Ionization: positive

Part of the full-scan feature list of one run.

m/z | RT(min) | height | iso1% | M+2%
322.108 | 3.14 | 1.4e2 | - | -
448.194 | 3.15 | 3.8e2 | - | -
189.073 | 3.20 | 1.1e2 | - | -
205.097 | 3.20 | 3.1e2 | - | -
307.168 | 3.25 | 9.3e1 | - | -
561.242 | 3.27 | 1.5e2 | - | -
359.227 | 3.31 | 8.2e1 | - | -
231.169 | 3.36 | 2.0e2 | - | -
611.166 | 3.53 | 8.5e1 | - | -
582.151 | 3.61 | 2.0e3 | 29 | -
1161.293 | 3.61 | 2.5e2 | 63 | -
580.144 | 3.61 | 1.8e2 | - | -
563.141 | 3.61 | 1.5e2 | 35 | -
436.176 | 3.62 | 1.4e2 | - | -
613.138 | 3.62 | 1.2e2 | - | -
579.134 | 3.62 | 1.1e2 | - | -
438.190 | 3.64 | 1.3e2 | - | -
177.053 | 3.66 | 9.3e1 | - | -
581.149 | 3.73 | 9.8e2 | - | -
581.122 | 3.81 | 6.9e3 | - | -
582.152 | 3.81 | 3.3e3 | 24 | 5
1161.296 | 3.81 | 2.9e2 | 70 | 24
613.140 | 3.81 | 2.4e2 | - | -
563.138 | 3.81 | 2.2e2 | 28 | 13
1741.441 | 3.81 | 2.0e2 | 91 | 46
1214.207 | 3.81 | 1.1e2 | 98 | 51
608.107 | 3.81 | 9.2e1 | - | -
597.142 | 3.81 | 8.3e1 | - | -
580.141 | 3.81 | 2.9e2 | - | -
579.134 | 3.81 | 1.8e2 | - | -
597.153 | 3.81 | 9.2e1 | - | -
1161.285 | 3.86 | 2.0e2 | - | -
634.067 | 3.86 | 8.4e1 | - | -
245.187 | 3.87 | 1.5e2 | - | -
1145.304 | 3.89 | 1.2e2 | - | -
566.156 | 3.90 | 1.8e3 | 25 | -
547.139 | 3.90 | 2.0e2 | - | -
612.164 | 3.93 | 4.0e3 | 23 | 6
1221.316 | 3.93 | 2.7e2 | 65 | 25
1831.461 | 3.93 | 9.0e1 | - | -
627.158 | 3.93 | 8.2e1 | - | -
449.109 | 3.94 | 3.9e2 | 26 | -
610.153 | 3.94 | 3.3e2 | - | -
643.155 | 3.94 | 2.1e2 | 35 | -
664.077 | 3.94 | 1.6e2 | - | -
609.146 | 3.94 | 1.5e2 | - | -
1274.227 | 3.94 | 1.3e2 | 102 | -
665.079 | 3.95 | 1.3e2 | 38 | -
633.142 | 3.95 | 1.1e2 | - | -
727.205 | 3.98 | 1.2e2 | - | -
595.167 | 4.01 | 1.9e2 | 31 | -
337.057 | 4.03 | 1.1e2 | - | -
158.962 | 4.03 | 9.2e1 | - | -
245.186 | 4.06 | 1.5e2 | - | -
565.121 | 4.07 | 6.6e3 | - | -
1693.444 | 4.07 | 1.9e2 | 86 | -
1182.207 | 4.07 | 9.8e1 | - | -
566.155 | 4.08 | 3.6e3 | 23 | -
547.140 | 4.08 | 3.6e2 | - | -
1129.300 | 4.08 | 2.6e2 | 57 | -
1130.319 | 4.08 | 1.2e2 | - | -
587.135 | 4.08 | 1.3e2 | - | -
956.139 | 4.08 | 9.4e1 | - | -
339.061 | 4.09 | 1.7e3 | - | -
957.132 | 4.09 | 9.5e1 | - | -
340.074 | 4.10 | 4.3e2 | - | -
595.169 | 4.11 | 1.3e2 | - | -
450.109 | 4.13 | 8.8e2 | 23 | -
448.100 | 4.14 | 1.9e2 | - | -
773.191 | 4.16 | 1.4e3 | 38 | 12
547.144 | 4.17 | 2.5e2 | - | -
618.069 | 4.17 | 9.2e1 | - | -
236.181 | 4.26 | 4.2e2 | - | -
596.169 | 4.30 | 3.6e3 | 23 | -
433.113 | 4.30 | 4.1e2 | - | -
648.077 | 4.30 | 2.3e2 | - | -
617.148 | 4.30 | 1.7e2 | - | -
649.083 | 4.30 | 1.6e2 | 31 | -
1242.235 | 4.30 | 1.5e2 | 98 | 48
434.123 | 4.30 | 1.1e2 | - | -
480.222 | 4.35 | 4.7e2 | 30 | -
579.171 | 4.36 | 3.0e2 | 35 | -
815.226 | 4.36 | 1.3e2 | - | -
158.963 | 4.36 | 1.1e2 | - | -
757.196 | 4.40 | 2.7e3 | 38 | 11
179.070 | 4.40 | 1.7e2 | 13 | -
197.079 | 4.40 | 1.1e2 | - | -
395.096 | 4.40 | 9.0e1 | - | -
482.238 | 4.42 | 3.7e2 | - | -
787.207 | 4.43 | 5.6e3 | 36 | 10
626.180 | 4.43 | 3.6e3 | 23 | -
1411.392 | 4.43 | 1.0e2 | - | -
463.123 | 4.44 | 2.5e2 | 29 | -
678.089 | 4.44 | 1.7e2 | - | -
679.097 | 4.44 | 1.4e2 | 28 | -
647.161 | 4.44 | 1.2e2 | 29 | -
819.194 | 4.44 | 9.6e1 | 34 | 17
535.143 | 4.46 | 5.6e2 | 29 | -
480.222 | 4.46 | 4.3e2 | 28 | -
801.217 | 4.52 | 8.2e1 | 48 | -
683.144 | 4.54 | 1.2e3 | 30 | -
653.135 | 4.54 | 1.4e2 | - | -
715.133 | 4.54 | 9.2e1 | 38 | -
596.171 | 4.56 | 1.1e2 | - | -
433.113 | 4.57 | 6.0e2 | 26 | -
434.121 | 4.57 | 1.5e2 | - | -
757.195 | 4.59 | 1.6e3 | 39 | 11
787.208 | 4.60 | 1.4e3 | 39 | 14
579.170 | 4.60 | 2.4e2 | 30 | -
581.151 | 4.63 | 1.9e2 | - | -
347.169 | 4.63 | 2.2e2 | - | -
639.154 | 4.64 | 4.2e2 | 28 | -
339.070 | 4.65 | 1.7e2 | - | -
669.164 | 4.66 | 1.6e3 | 30 | 10
503.194 | 4.66 | 1.4e2 | - | -
593.153 | 4.67 | 1.6e2 | 23 | -
463.123 | 4.73 | 7.8e2 | 29 | 7
448.097 | 4.74 | 9.0e1 | - | -
449.101 | 4.74 | 1.9e3 | - | -
450.113 | 4.74 | 5.0e2 | 25 | -
287.060 | 4.75 | 8.6e1 | 11 | -
339.075 | 4.75 | 8.6e1 | - | -
479.118 | 4.77 | 5.3e2 | 26 | -
321.064 | 4.78 | 1.2e2 | - | -
823.204 | 4.85 | 1.2e2 | - | -
855.146 | 4.85 | 1.0e2 | - | -
802.227 | 4.86 | 3.4e3 | 26 | 7
177.054 | 4.86 | 9.8e1 | - | -
741.202 | 4.87 | 1.7e3 | 38 | 10
772.214 | 4.89 | 3.1e3 | 26 | 7
793.194 | 4.89 | 1.3e2 | - | -
655.184 | 4.92 | 2.2e2 | 36 | -
579.172 | 4.97 | 2.1e2 | 35 | -
639.191 | 5.05 | 1.0e3 | 32 | 10
609.181 | 5.07 | 4.4e2 | 31 | -
577.154 | 5.11 | 5.0e2 | 30 | 9
578.157 | 5.11 | 1.5e2 | 30 | 7
625.176 | 5.12 | 2.5e2 | - | -
741.198 | 5.13 | 1.8e2 | 42 | -
595.172 | 5.16 | 1.1e2 | - | -
771.214 | 5.17 | 2.9e2 | 40 | 12
801.226 | 5.17 | 1.5e2 | 49 | -
433.113 | 5.21 | 3.2e2 | 26 | 8
353.089 | 5.25 | 1.9e2 | - | -
859.189 | 5.27 | 4.2e2 | 43 | 14
493.115 | 5.30 | 4.3e3 | - | -
494.129 | 5.30 | 1.5e3 | - | -
985.259 | 5.30 | 1.4e3 | 47 | 18
1038.172 | 5.30 | 1.1e2 | 90 | -
492.127 | 5.31 | 1.3e2 | - | -
331.080 | 5.31 | 9.7e1 | - | -
496.139 | 5.31 | 9.3e1 | - | -
588.078 | 5.31 | 8.8e1 | - | -
955.244 | 5.32 | 2.3e2 | 41 | -
214.179 | 5.33 | 3.3e2 | - | -
463.119 | 5.34 | 1.3e3 | 31 | 7
214.181 | 5.34 | 2.8e2 | 21 | -
659.199 | 5.48 | 9.8e1 | 49 | -
831.228 | 5.51 | 1.3e2 | 39 | -
493.135 | 5.52 | 2.5e2 | - | -
689.207 | 5.54 | 4.8e2 | 38 | -
719.221 | 5.54 | 1.6e2 | 39 | -
689.205 | 5.72 | 5.0e2 | 38 | 11
771.214 | 5.76 | 9.8e1 | 39 | -
158.962 | 6.01 | 1.4e2 | - | -
331.080 | 7.08 | 4.2e2 | 22 | -
527.156 | 7.11 | 1.8e2 | 24 | -
679.433 | 7.15 | 1.2e2 | - | -
149.133 | 7.15 | 8.8e1 | - | -
351.211 | 7.16 | 8.3e2 | - | -
275.197 | 7.16 | 8.0e2 | - | -
293.209 | 7.16 | 5.7e2 | - | -
710.370 | 7.16 | 5.0e2 | 71 | -
195.138 | 7.16 | 2.7e2 | 13 | -
364.131 | 7.16 | 2.3e2 | - | -
352.221 | 7.16 | 2.3e2 | - | -
713.378 | 7.16 | 1.5e2 | 40 | 38
383.152 | 7.16 | 1.3e2 | - | -
266.063 | 7.16 | 1.1e2 | - | -
385.153 | 7.16 | 8.3e1 | - | -
158.962 | 7.26 | 1.7e2 | - | -
527.159 | 7.30 | 1.0e2 | 33 | -
165.128 | 7.52 | 1.2e2 | - | -
307.086 | 7.59 | 1.3e2 | - | -
177.127 | 7.59 | 8.5e1 | - | -
353.227 | 7.59 | 9.0e2 | - | -
714.401 | 7.59 | 6.8e2 | 70 | 24
295.225 | 7.59 | 5.8e2 | - | -
195.137 | 7.59 | 3.8e2 | 16 | -
717.404 | 7.59 | 2.0e2 | 46 | 53
354.236 | 7.59 | 2.0e2 | - | -
683.473 | 7.59 | 1.7e2 | 37 | -
296.232 | 7.59 | 1.2e2 | - | -
266.061 | 7.59 | 1.2e2 | - | -
213.148 | 7.59 | 1.2e2 | - | -
366.152 | 7.59 | 1.2e2 | 36 | -
507.367 | 7.59 | 9.2e1 | 32 | -
387.167 | 7.59 | 8.4e1 | - | -
277.216 | 7.60 | 3.7e2 | 23 | -
149.133 | 7.60 | 1.4e2 | 14 | -
385.169 | 7.60 | 1.1e2 | - | -
149.131 | 7.61 | 1.3e2 | 15 | -
179.140 | 7.70 | 5.2e2 | - | -
161.130 | 7.70 | 3.9e2 | - | -
482.232 | 7.70 | 3.5e2 | - | -
197.154 | 7.70 | 1.9e2 | - | -
483.240 | 7.70 | 1.9e2 | - | -
271.087 | 7.70 | 1.0e2 | 17 | -
180.147 | 7.70 | 9.1e1 | - | -
485.248 | 7.70 | 8.4e1 | - | -
238.067 | 7.70 | 1.5e2 | - | -
279.094 | 7.70 | 1.2e2 | - | -
237.150 | 7.70 | 9.4e1 | - | -
549.306 | 7.96 | 2.4e2 | 36 | 12
567.318 | 7.96 | 1.3e2 | 38 | -
638.239 | 7.96 | 9.7e1 | 53 | -
409.163 | 9.11 | 2.7e2 | - | -
432.239 | 9.11 | 1.5e2 | 30 | -
387.179 | 9.12 | 6.2e2 | 26 | -
105.071 | 9.12 | 9.2e1 | 12 | -
418.224 | 9.14 | 2.0e2 | 28 | -
337.235 | 10.24 | 9.4e1 | - | -
353.268 | 10.33 | 1.5e2 | - | -
699.355 | 10.35 | 1.6e2 | - | -
353.271 | 10.37 | 1.3e2 | - | -
381.263 | 10.38 | 8.3e1 | - | -
518.323 | 10.56 | 3.7e2 | 31 | -
158.964 | 10.60 | 8.7e1 | - | -
353.269 | 10.61 | 1.6e2 | - | -
699.359 | 10.65 | 1.5e2 | - | -
476.280 | 10.69 | 1.0e2 | 27 | -
518.324 | 10.81 | 3.3e2 | - | -
158.963 | 10.85 | 9.8e1 | - | -
277.217 | 11.04 | 1.8e2 | - | -
333.246 | 11.15 | 8.9e1 | - | -
333.241 | 11.18 | 9.4e1 | - | -
333.245 | 11.26 | 1.2e2 | - | -
478.290 | 11.28 | 1.3e2 | - | -
478.295 | 11.29 | 1.3e2 | - | -
520.339 | 11.35 | 6.3e2 | 29 | -
478.292 | 11.54 | 2.4e2 | 30 | -
520.338 | 11.60 | 6.3e2 | 33 | -
353.268 | 11.67 | 1.0e2 | - | -
335.275 | 12.08 | 1.1e2 | - | -
313.236 | 12.09 | 1.2e2 | - | -
357.262 | 12.10 | 2.3e2 | - | -
445.316 | 12.10 | 1.2e2 | 31 | -
440.360 | 12.10 | 8.2e1 | - | -
401.287 | 12.12 | 2.2e2 | - | -
496.340 | 12.22 | 2.4e2 | 30 | -
505.249 | 13.80 | 9.1e1 | - | -
505.260 | 13.81 | 9.6e1 | - | -
311.259 | 13.83 | 1.7e2 | - | -
505.258 | 13.91 | 9.7e1 | 31 | -
139.989 | 14.15 | 9.3e1 | - | -
139.987 | 14.32 | 8.3e1 | - | -
637.302 | 14.69 | 9.4e1 | 38 | -
184.986 | 15.08 | 1.3e2 | - | -
182.964 | 15.10 | 9.0e1 | - | -
143.961 | 15.11 | 1.2e2 | - | -
112.518 | 15.14 | 1.0e2 | - | -
505.254 | 15.17 | 1.7e2 | - | -
111.521 | 15.19 | 1.5e2 | - | -
111.015 | 15.20 | 8.2e2 | - | -
139.988 | 15.22 | 2.1e2 | - | -
112.015 | 15.23 | 4.3e2 | - | -
143.961 | 15.23 | 1.6e2 | - | -
564.544 | 15.25 | 9.1e1 | - | -
524.514 | 15.25 | 8.6e1 | - | -
100.509 | 15.25 | 2.4e2 | - | -
140.995 | 15.26 | 9.4e1 | - | -
141.982 | 15.27 | 9.5e1 | - | -
113.016 | 15.29 | 1.0e2 | - | -
182.961 | 15.31 | 8.7e1 | - | -
578.563 | 15.31 | 9.0e1 | 41 | -
593.274 | 15.33 | 1.4e2 | 43 | -
580.588 | 15.39 | 8.3e1 | - | -
510.501 | 15.42 | 8.6e1 | 44 | -
564.548 | 15.43 | 1.2e2 | - | -
141.983 | 15.44 | 8.6e1 | - | -
536.518 | 15.46 | 1.1e2 | - | -
594.592 | 15.47 | 9.4e1 | - | -
538.533 | 15.48 | 1.3e2 | - | -
580.583 | 15.51 | 9.7e1 | - | -
522.503 | 15.53 | 9.5e1 | 45 | -
604.572 | 15.53 | 9.4e1 | - | -
568.581 | 15.53 | 8.8e1 | - | -
564.546 | 15.53 | 1.3e2 | - | -
510.500 | 15.53 | 9.3e1 | - | -
562.532 | 15.56 | 1.2e2 | 47 | -
608.606 | 15.56 | 9.7e1 | - | -
566.564 | 15.57 | 1.2e2 | - | -
524.518 | 15.57 | 1.1e2 | - | -
622.623 | 15.60 | 1.1e2 | - | -
618.601 | 15.60 | 8.6e1 | - | -
384.354 | 15.61 | 9.1e1 | - | -
534.501 | 15.61 | 8.4e1 | - | -
526.531 | 15.62 | 9.0e1 | - | -
608.613 | 15.64 | 1.0e2 | - | -
538.529 | 15.65 | 1.2e2 | - | -
576.547 | 15.65 | 1.2e2 | - | -
522.499 | 15.65 | 8.9e1 | - | -
338.342 | 15.69 | 3.3e2 | - | -
384.348 | 15.69 | 1.0e2 | - | -
406.329 | 15.69 | 4.9e2 | 28 | -
590.564 | 15.71 | 1.2e2 | - | -
540.547 | 15.71 | 1.0e2 | 44 | 48
608.606 | 15.73 | 1.1e2 | 52 | -
526.535 | 15.74 | 8.5e1 | - | -
560.517 | 15.75 | 8.1e1 | 47 | -
602.567 | 15.77 | 9.1e1 | - | -
622.627 | 15.78 | 8.9e1 | - | -
568.579 | 15.79 | 1.1e2 | - | -
620.617 | 15.80 | 1.0e2 | - | -
522.502 | 15.80 | 9.4e1 | - | -
564.547 | 15.81 | 1.4e2 | 50 | -
578.565 | 15.82 | 1.4e2 | 47 | -
576.554 | 15.83 | 1.2e2 | - | -
548.514 | 15.84 | 9.4e1 | - | -
588.549 | 15.85 | 8.8e1 | - | -
592.579 | 15.86 | 1.5e2 | - | -
406.331 | 15.86 | 1.4e2 | - | -
550.534 | 15.86 | 1.3e2 | - | -
604.577 | 15.86 | 1.2e2 | - | -
538.533 | 15.87 | 1.2e2 | - | -
582.589 | 15.87 | 9.8e1 | - | -
602.559 | 15.88 | 9.0e1 | - | -
588.542 | 15.88 | 8.3e1 | - | -
566.563 | 15.89 | 1.6e2 | - | -
636.640 | 15.89 | 9.1e1 | - | -
622.621 | 15.90 | 1.0e2 | - | -
602.566 | 15.90 | 8.7e1 | - | -
648.636 | 15.91 | 8.2e1 | - | -
184.990 | 15.91 | 8.2e1 | - | -
578.558 | 15.91 | 1.3e2 | - | -
662.654 | 15.91 | 9.4e1 | - | -
608.604 | 15.92 | 1.1e2 | - | -
574.524 | 15.92 | 9.2e1 | - | -
552.547 | 15.93 | 1.4e2 | 48 | -
618.592 | 15.95 | 1.2e2 | - | -
548.520 | 15.95 | 9.7e1 | - | -
616.582 | 15.95 | 8.9e1 | - | -
610.619 | 15.96 | 9.1e1 | - | -
284.293 | 15.97 | 1.9e2 | - | -
632.611 | 15.98 | 1.0e2 | - | -
578.567 | 15.99 | 1.4e2 | 57 | -
590.564 | 15.99 | 1.3e2 | - | -
604.582 | 15.99 | 1.2e2 | - | -
596.605 | 15.99 | 9.5e1 | - | -
602.569 | 15.99 | 8.6e1 | - | -
594.596 | 16.00 | 1.3e2 | 45 | -
576.546 | 16.00 | 1.2e2 | - | -
592.575 | 16.01 | 1.3e2 | - | -
648.641 | 16.01 | 1.0e2 | - | -
554.561 | 16.02 | 1.1e2 | - | -
588.546 | 16.02 | 9.1e1 | - | -
630.592 | 16.02 | 8.8e1 | - | -
616.573 | 16.02 | 8.6e1 | - | -
606.596 | 16.03 | 1.3e2 | - | -
590.560 | 16.03 | 1.2e2 | - | -
310.305 | 16.04 | 9.9e2 | - | -
311.314 | 16.04 | 2.9e2 | - | -
562.538 | 16.04 | 1.1e2 | - | -
540.547 | 16.04 | 8.8e1 | - | -
552.550 | 16.06 | 1.2e2 | - | -
616.582 | 16.07 | 9.0e1 | - | -
638.653 | 16.08 | 8.6e1 | - | -
636.639 | 16.08 | 1.0e2 | - | -
634.625 | 16.09 | 1.2e2 | - | -
226.954 | 16.09 | 9.0e1 | - | -
592.578 | 16.10 | 1.4e2 | 60 | -
582.592 | 16.10 | 1.3e2 | 41 | -
568.578 | 16.11 | 1.1e2 | 47 | -
594.589 | 16.12 | 1.3e2 | - | -
602.560 | 16.13 | 1.1e2 | - | -
510.499 | 16.13 | 8.8e1 | - | -
554.561 | 16.15 | 1.1e2 | - | -
578.560 | 16.16 | 1.5e2 | 53 | -
604.574 | 16.16 | 1.1e2 | - | -
548.520 | 16.16 | 9.1e1 | - | -
662.649 | 16.16 | 8.8e1 | - | -
624.638 | 16.16 | 8.4e1 | - | -
580.579 | 16.18 | 1.5e2 | - | -
608.608 | 16.18 | 1.2e2 | - | -
632.607 | 16.18 | 1.1e2 | - | -
226.956 | 16.18 | 9.1e1 | - | -
592.575 | 16.19 | 1.3e2 | 58 | -
646.622 | 16.19 | 1.0e2 | - | -
336.325 | 16.19 | 3.6e2 | 25 | -
590.563 | 16.19 | 1.2e2 | 50 | -
622.624 | 16.19 | 1.2e2 | - | -
606.592 | 16.21 | 1.3e2 | - | -
226.953 | 16.22 | 1.1e2 | - | -
550.532 | 16.24 | 1.2e2 | - | -
650.651 | 16.24 | 8.7e1 | - | -
580.573 | 16.24 | 1.4e2 | - | -
406.334 | 16.24 | 8.2e1 | - | -
616.575 | 16.25 | 9.5e1 | - | -
650.658 | 16.27 | 8.6e1 | 52 | -
578.559 | 16.29 | 1.4e2 | - | -
